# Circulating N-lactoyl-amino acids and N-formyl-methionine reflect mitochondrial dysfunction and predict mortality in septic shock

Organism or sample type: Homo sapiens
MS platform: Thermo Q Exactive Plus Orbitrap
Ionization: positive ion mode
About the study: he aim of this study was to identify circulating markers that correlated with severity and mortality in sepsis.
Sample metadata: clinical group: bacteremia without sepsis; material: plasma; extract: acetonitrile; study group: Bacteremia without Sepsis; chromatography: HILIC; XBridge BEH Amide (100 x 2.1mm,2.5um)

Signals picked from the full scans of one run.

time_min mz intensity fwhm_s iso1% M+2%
1.41 97.040 2.5e5 5 - -
1.45 93.070 4.4e5 6 - -
1.45 118.086 3.2e5 11 - -
1.45 83.085 3.0e5 4 - -
1.47 172.133 7.0e5 7 - -
1.47 142.123 4.8e5 7 - -
1.47 131.107 4.4e5 7 - -
1.47 99.080 4.3e5 6 - -
1.47 89.840 3.5e5 4 - -
1.47 109.101 3.3e5 6 - -
1.47 130.086 3.3e5 10 - -
1.47 128.070 3.0e5 8 - -
1.47 171.149 2.8e5 7 - -
1.47 155.106 2.6e5 7 - -
1.47 123.117 2.5e5 5 - -
1.47 124.999 2.3e5 5 - -
1.47 98.984 1.7e5 6 - -
1.47 93.021 1.1e5 11 - -
1.49 149.117 7.1e5 6 - -
1.49 820.618 6.5e5 6 44 -
1.49 92.843 6.2e5 5 - -
1.49 830.567 6.0e5 5 47 -
1.49 828.548 3.5e5 6 - -
1.49 840.621 3.3e5 7 - -
1.49 90.063 3.0e5 4 - -
1.49 262.038 2.7e5 7 - -
1.49 860.616 2.4e5 5 - -
1.49 155.143 1.7e5 6 - -
1.49 85.173 1.4e5 6 - -
1.51 301.191 6.3e5 6 - -
1.51 377.254 6.0e5 7 - -
1.51 89.952 4.6e5 6 - -
1.51 363.216 4.4e5 6 - -
1.51 822.633 3.5e5 7 54 -
1.51 325.248 3.4e5 7 - -
1.51 807.493 2.9e5 5 - -
1.51 195.639 2.3e5 7 - -
1.51 764.556 1.7e5 6 - -
1.51 88.287 1.5e5 8 - -
1.51 201.639 1.4e5 7 - -
